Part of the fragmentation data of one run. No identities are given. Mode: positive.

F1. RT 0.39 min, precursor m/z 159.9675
97.9665 : 7 | 113.9458 : 9 | 113.9641 : 25 | 115.9775 : 5 | 119.0851 : 8 | 125.0002 : 14 | 131.9739 : 27 | 137.9829 : 8 | 141.9611 : 21 | 142.9849 : 17 | 144.9801 : 11 | 146.0087 : 13 | 159.9679 : 100

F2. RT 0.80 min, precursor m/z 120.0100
78.9839 : 32 | 96.9945 : 30 | 111.9921 : 6 | 115.0056 : 5 | 120.0093 : 100

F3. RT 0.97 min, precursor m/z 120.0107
78.9823 : 8 | 96.9943 : 19 | 115.0011 : 12 | 120.0069 : 100

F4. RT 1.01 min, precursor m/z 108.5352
84.9567 : 5 | 87.0035 : 26 | 89.5015 : 11 | 96.0076 : 13 | 98.5098 : 100

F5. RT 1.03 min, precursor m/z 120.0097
78.9830 : 9 | 96.9946 : 23 | 120.0097 : 100

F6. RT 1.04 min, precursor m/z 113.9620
112.5206 : 32 | 113.9624 : 100

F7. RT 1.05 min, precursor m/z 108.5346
87.0043 : 50 | 96.0070 : 100 | 98.0038 : 65 | 99.9448 : 41

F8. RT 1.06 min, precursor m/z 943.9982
475.6874 : 7 | 578.7440 : 4 | 646.6746 : 4 | 648.8253 : 6 | 669.6909 : 7 | 679.1031 : 9 | 698.6772 : 8 | 745.2064 : 4 | 757.4047 : 10 | 762.2020 : 8 | 768.6354 : 10 | 779.9662 : 6 | 822.6600 : 5 | 836.1241 : 7 | 850.6065 : 9 | 866.1871 : 6 | 901.7482 : 7 | 943.9956 : 100

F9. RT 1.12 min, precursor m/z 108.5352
77.9994 : 29 | 86.0060 : 43 | 87.0039 : 80 | 95.0134 : 61 | 96.0071 : 100 | 99.0807 : 22

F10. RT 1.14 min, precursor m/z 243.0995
77.0286 : 8 | 129.0673 : 6 | 131.0412 : 8 | 173.0609 : 7 | 185.0590 : 18 | 187.0299 : 11 | 188.0692 : 4 | 189.0536 : 37 | 199.9247 : 15 | 200.0689 : 9 | 201.0532 : 6 | 219.0756 : 9 | 221.9237 : 10 | 229.0796 : 6 | 230.9327 : 8 | 243.0982 : 100

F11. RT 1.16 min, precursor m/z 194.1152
134.9389 : 8 | 152.0316 : 12 | 152.9496 : 8 | 155.0848 : 10 | 157.9602 : 14 | 179.0280 : 5 | 194.1134 : 100

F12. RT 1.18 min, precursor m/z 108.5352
87.0048 : 36 | 90.9481 : 6 | 96.0084 : 15 | 98.5109 : 100 | 98.6749 : 5

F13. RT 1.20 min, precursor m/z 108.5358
87.0041 : 12 | 96.0084 : 15 | 97.5135 : 14 | 98.5107 : 100 | 105.0153 : 16

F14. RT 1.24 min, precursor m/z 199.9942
84.9574 : 12 | 88.9491 : 9 | 102.0853 : 9 | 105.0300 : 8 | 114.9719 : 9 | 116.9727 : 9 | 125.0058 : 12 | 138.9533 : 7 | 157.9983 : 9 | 158.9709 : 18 | 159.9701 : 7 | 174.9854 : 23 | 175.9712 : 26 | 176.0104 : 20 | 176.9715 : 52 | 178.0286 : 6 | 180.1769 : 5 | 188.9685 : 12 | 194.9901 : 10 | 196.9923 : 11 | 199.9947 : 100

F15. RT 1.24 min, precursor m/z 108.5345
87.0049 : 79 | 95.0086 : 20 | 95.0285 : 15 | 96.0095 : 100 | 105.0101 : 25

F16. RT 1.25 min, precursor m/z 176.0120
78.9952 : 53 | 131.0029 : 60 | 148.0164 : 27 | 148.9447 : 42 | 156.9620 : 100 | 157.9618 : 60 | 158.0072 : 47 | 161.9827 : 49 | 171.0504 : 73 | 172.9695 : 73 | 173.9813 : 49

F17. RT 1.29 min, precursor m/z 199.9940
106.9929 : 9 | 125.0012 : 11 | 135.9499 : 7 | 139.9671 : 9 | 148.0420 : 11 | 150.9689 : 11 | 154.9781 : 6 | 158.0036 : 29 | 158.9715 : 14 | 163.1528 : 7 | 170.9601 : 6 | 174.9713 : 8 | 175.9702 : 9 | 176.0092 : 34 | 176.9741 : 42 | 183.1519 : 11 | 185.0463 : 11 | 194.9824 : 22 | 199.9944 : 100

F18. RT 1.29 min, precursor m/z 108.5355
78.0016 : 20 | 85.9832 : 20 | 87.0025 : 14 | 95.0099 : 22 | 96.0084 : 100 | 96.9999 : 13 | 106.0104 : 13

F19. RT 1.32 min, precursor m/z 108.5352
76.9994 : 42 | 80.9885 : 24 | 84.9588 : 28 | 87.0028 : 100 | 96.0091 : 99

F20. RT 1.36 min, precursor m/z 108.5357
87.0038 : 33 | 87.0247 : 19 | 87.0516 : 13 | 96.0084 : 100

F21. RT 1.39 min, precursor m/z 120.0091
96.9955 : 23 | 115.0062 : 11 | 120.0086 : 100

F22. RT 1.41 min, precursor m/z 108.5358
87.0024 : 11 | 89.4977 : 5 | 96.0073 : 13 | 97.5136 : 10 | 98.0151 : 4 | 98.5112 : 100

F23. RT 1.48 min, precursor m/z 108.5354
86.1749 : 6 | 87.0036 : 44 | 87.1234 : 4 | 92.1844 : 6 | 96.0061 : 20 | 97.5131 : 7 | 98.4823 : 6 | 98.5109 : 100 | 99.5259 : 9 | 105.5154 : 7 | 106.5192 : 6

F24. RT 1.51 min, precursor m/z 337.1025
147.0434 : 12 | 222.8829 : 10 | 230.9012 : 7 | 249.8992 : 15 | 253.9307 : 7 | 278.9042 : 10 | 294.9251 : 5 | 296.9214 : 5 | 300.9062 : 7 | 312.8791 : 8 | 312.9294 : 16 | 313.9371 : 8 | 314.9362 : 7 | 317.9141 : 11 | 318.9073 : 8 | 320.8694 : 10 | 320.9021 : 5 | 334.8674 : 10 | 335.1369 : 7 | 337.1035 : 100

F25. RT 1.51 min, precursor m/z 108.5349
86.0065 : 56 | 87.0030 : 100 | 95.0092 : 39 | 96.0092 : 78

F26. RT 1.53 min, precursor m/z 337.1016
147.0418 : 11 | 161.0047 : 4 | 213.1186 : 7 | 247.1312 : 5 | 254.8641 : 4 | 258.8828 : 6 | 266.9464 : 3 | 268.9058 : 6 | 276.9166 : 5 | 277.8696 : 5 | 281.9136 : 5 | 294.9164 : 15 | 303.3535 : 6 | 312.9272 : 16 | 314.8906 : 3 | 316.8930 : 6 | 316.9208 : 4 | 319.0178 : 2 | 334.9254 : 10 | 335.1632 : 4 | 337.1005 : 100

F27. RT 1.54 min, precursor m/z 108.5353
77.9981 : 20 | 86.0062 : 33 | 87.0033 : 100 | 90.9455 : 20 | 96.0082 : 32 | 102.0043 : 30 | 105.0116 : 21

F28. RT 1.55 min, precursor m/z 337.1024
103.0365 : 6 | 105.0279 : 6 | 140.9668 : 7 | 175.0357 : 5 | 198.9489 : 3 | 229.9952 : 5 | 231.0953 : 4 | 234.1721 : 10 | 250.0926 : 5 | 251.0094 : 7 | 255.9574 : 9 | 260.9614 : 6 | 271.1077 : 10 | 276.9096 : 5 | 294.9095 : 10 | 296.9158 : 4 | 299.9114 : 6 | 300.9599 : 10 | 302.8971 : 6 | 312.9243 : 10 | 315.1080 : 9 | 323.8966 : 6 | 335.2256 : 7 | 337.1009 : 100

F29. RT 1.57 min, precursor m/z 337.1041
81.0654 : 7 | 247.9066 : 5 | 258.9095 : 8 | 276.9082 : 6 | 278.8276 : 5 | 285.0419 : 6 | 290.8876 : 15 | 292.9332 : 6 | 294.9202 : 15 | 296.0326 : 10 | 298.9055 : 8 | 299.1179 : 8 | 308.9066 : 12 | 312.1387 : 7 | 312.9303 : 20 | 313.9126 : 15 | 327.9048 : 6 | 330.9120 : 5 | 332.8685 : 11 | 337.1060 : 100

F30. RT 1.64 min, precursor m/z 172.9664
78.9968 : 15 | 84.9598 : 11 | 125.9886 : 7 | 130.0117 : 18 | 131.9201 : 11 | 132.0066 : 16 | 149.0152 : 14 | 149.9379 : 14 | 150.0130 : 100 | 151.0058 : 13 | 153.0617 : 10 | 154.9410 : 8 | 161.9897 : 9 | 167.0844 : 8 | 169.9497 : 12 | 170.0409 : 14

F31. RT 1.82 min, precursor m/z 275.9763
107.0720 : 9 | 158.9264 : 9 | 161.9157 : 10 | 161.9802 : 8 | 169.9199 : 12 | 170.9544 : 14 | 174.9877 : 10 | 180.9492 : 8 | 198.9194 : 10 | 198.9555 : 49 | 211.9210 : 13 | 211.9667 : 10 | 211.9860 : 10 | 216.9398 : 16 | 221.9739 : 9 | 229.9955 : 17 | 234.9489 : 100 | 247.9797 : 9 | 250.9371 : 11 | 252.9235 : 9 | 252.9600 : 93 | 253.9587 : 8 | 257.9681 : 33 | 258.1422 : 13 | 259.0958 : 9 | 270.9781 : 11 | 274.0683 : 12 | 275.9776 : 30

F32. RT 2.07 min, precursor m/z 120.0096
96.9919 : 13 | 97.0287 : 7 | 98.0145 : 10 | 120.0106 : 100

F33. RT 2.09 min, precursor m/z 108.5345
87.0030 : 100 | 90.9434 : 16 | 96.0096 : 19 | 98.0107 : 24

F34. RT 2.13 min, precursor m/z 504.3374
89.0515 : 18 | 133.0902 : 18 | 206.9966 : 11 | 267.0921 : 14 | 283.8166 : 10 | 288.8820 : 14 | 315.8103 : 11 | 319.9700 : 10 | 321.3839 : 12 | 336.8757 : 10 | 363.8502 : 9 | 369.8291 : 12 | 387.8670 : 11 | 389.8473 : 14 | 390.8062 : 11 | 391.3871 : 17 | 391.8352 : 15 | 408.8314 : 10 | 422.8374 : 12 | 443.8534 : 14 | 448.8475 : 11 | 458.0341 : 19 | 459.2860 : 15 | 462.8280 : 11 | 463.7619 : 9 | 475.5008 : 10 | 480.7936 : 9 | 504.3348 : 100

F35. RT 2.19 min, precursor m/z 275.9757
99.9894 : 8 | 117.9905 : 4 | 119.9908 : 8 | 152.9167 : 5 | 194.0946 : 9 | 216.9354 : 23 | 216.9801 : 12 | 225.1222 : 9 | 228.9603 : 10 | 229.0798 : 11 | 229.9937 : 16 | 230.0922 : 7 | 233.0759 : 5 | 234.9511 : 100 | 236.9478 : 7 | 242.9228 : 16 | 243.9117 : 6 | 245.0237 : 8 | 252.9611 : 48 | 253.0756 : 7 | 253.9701 : 8 | 256.1306 : 8 | 257.1394 : 5 | 257.9659 : 49 | 265.0731 : 8 | 266.9474 : 5 | 270.9680 : 7 | 274.1436 : 18

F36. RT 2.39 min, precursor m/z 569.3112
135.0908 : 2 | 175.0375 : 2 | 177.0621 : 2 | 229.0851 : 2 | 338.1077 : 2 | 353.7948 : 2 | 361.3702 : 2 | 407.8775 : 2 | 428.3322 : 2 | 430.3278 : 2 | 446.8734 : 3 | 454.7589 : 2 | 460.0848 : 2 | 463.0792 : 3 | 467.2926 : 2 | 477.9614 : 2 | 484.7818 : 2 | 488.7964 : 2 | 492.4032 : 2 | 492.8058 : 3 | 502.7807 : 2 | 504.7678 : 1 | 518.8857 : 3 | 531.7784 : 2 | 547.5359 : 2 | 564.8750 : 2 | 566.3571 : 3 | 569.3124 : 100

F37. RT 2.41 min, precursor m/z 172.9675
84.9606 : 25 | 122.0188 : 14 | 125.9816 : 19 | 130.0410 : 13 | 131.9294 : 14 | 133.0041 : 12 | 143.9946 : 9 | 150.0123 : 100 | 150.0612 : 12 | 151.0156 : 8 | 156.0212 : 5 | 170.9619 : 9 | 172.9710 : 11

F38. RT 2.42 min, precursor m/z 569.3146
110.1056 : 11 | 156.0445 : 13 | 311.2574 : 6 | 339.1125 : 9 | 366.3504 : 12 | 373.8624 : 11 | 440.7726 : 13 | 444.4211 : 9 | 446.8394 : 7 | 456.3018 : 6 | 456.8233 : 10 | 461.8510 : 8 | 470.8484 : 10 | 486.4884 : 7 | 489.7973 : 7 | 511.3049 : 7 | 525.4919 : 9 | 526.2622 : 8 | 530.7886 : 9 | 531.1887 : 7 | 534.9528 : 6 | 535.5085 : 11 | 536.8214 : 12 | 539.2203 : 8 | 562.7817 : 6 | 563.3979 : 10 | 566.3459 : 10 | 569.3098 : 100

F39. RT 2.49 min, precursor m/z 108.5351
86.0078 : 26 | 87.0032 : 100 | 98.0168 : 28 | 105.0213 : 39

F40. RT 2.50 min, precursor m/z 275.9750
99.9877 : 9 | 117.9980 : 5 | 154.0172 : 7 | 179.0306 : 8 | 180.9389 : 11 | 183.1731 : 7 | 188.9701 : 6 | 197.0579 : 6 | 198.9286 : 6 | 216.9648 : 11 | 229.0854 : 9 | 229.9945 : 8 | 230.9257 : 8 | 230.9606 : 5 | 234.9491 : 100 | 235.0125 : 7 | 235.9490 : 15 | 242.9685 : 14 | 248.9464 : 10 | 249.9402 : 10 | 252.9306 : 14 | 252.9618 : 28 | 257.9644 : 30 | 259.0156 : 12 | 261.0518 : 11 | 263.0231 : 8 | 272.9742 : 8 | 274.1441 : 6

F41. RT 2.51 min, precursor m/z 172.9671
84.9563 : 18 | 102.9742 : 10 | 111.9816 : 13 | 132.0057 : 9 | 134.9377 : 6 | 137.9612 : 10 | 142.9876 : 13 | 143.9938 : 8 | 148.0090 : 6 | 149.0255 : 8 | 150.0133 : 100 | 151.9399 : 10 | 156.9534 : 8 | 162.0052 : 14 | 168.0279 : 7 | 172.9645 : 26

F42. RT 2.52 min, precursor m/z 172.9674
102.9665 : 14 | 120.9785 : 10 | 122.0151 : 6 | 125.9817 : 13 | 128.0119 : 7 | 131.9783 : 10 | 141.0191 : 11 | 142.9828 : 21 | 148.9735 : 6 | 149.0200 : 10 | 150.0138 : 100 | 153.0469 : 8 | 162.9865 : 18 | 168.0046 : 8 | 170.0404 : 10

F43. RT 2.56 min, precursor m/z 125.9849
84.9586 : 100 | 125.9829 : 22

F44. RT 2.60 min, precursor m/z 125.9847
84.9579 : 100 | 85.9647 : 10 | 102.9692 : 19 | 113.9629 : 11 | 125.9835 : 19

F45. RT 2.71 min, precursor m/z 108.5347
86.0069 : 10 | 95.0097 : 10 | 96.0073 : 11 | 97.5140 : 9 | 97.5603 : 4 | 98.5115 : 100

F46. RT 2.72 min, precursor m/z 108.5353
77.8887 : 8 | 77.9937 : 10 | 89.4602 : 4 | 96.0055 : 7 | 98.5108 : 100 | 99.5106 : 6

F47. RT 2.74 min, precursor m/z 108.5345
87.0023 : 25 | 96.0075 : 4 | 98.5102 : 100

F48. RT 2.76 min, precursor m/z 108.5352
86.9334 : 64 | 92.0012 : 100 | 96.0080 : 88

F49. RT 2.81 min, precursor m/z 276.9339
117.9929 : 10 | 180.8838 : 8 | 188.9689 : 18 | 195.9106 : 12 | 198.9280 : 10 | 198.9537 : 15 | 200.9461 : 10 | 201.0480 : 10 | 208.9254 : 10 | 217.9661 : 10 | 229.9900 : 11 | 234.9114 : 11 | 234.9512 : 100 | 235.0056 : 11 | 235.9397 : 13 | 248.9450 : 9 | 252.8696 : 11 | 252.9673 : 40 | 253.0118 : 25 | 254.0809 : 21 | 254.9538 : 10 | 257.9455 : 15 | 257.9691 : 20 | 259.9569 : 17 | 263.0326 : 10 | 265.0618 : 13 | 272.9613 : 11 | 275.1939 : 13

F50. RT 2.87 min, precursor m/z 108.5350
87.0011 : 70 | 96.0082 : 57 | 100.0156 : 100 | 104.0157 : 49 | 105.0147 : 55 | 107.0194 : 68

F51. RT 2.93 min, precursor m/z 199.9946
114.9709 : 8 | 128.9434 : 6 | 139.9482 : 9 | 156.9730 : 8 | 158.0000 : 23 | 158.9704 : 5 | 174.9822 : 11 | 176.0127 : 18 | 176.9694 : 36 | 181.8951 : 10 | 185.0417 : 10 | 185.0889 : 5 | 188.0495 : 10 | 193.9762 : 6 | 194.9840 : 26 | 199.9932 : 100

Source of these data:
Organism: Citrus sinensis
Acquired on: maXis 4G
Preparation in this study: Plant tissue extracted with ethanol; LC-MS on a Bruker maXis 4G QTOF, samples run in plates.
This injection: strain: Temple; material: Budwood; genotype: rootstock: Cleopatra Mandarin; hlb disease rating: 3
Dataset: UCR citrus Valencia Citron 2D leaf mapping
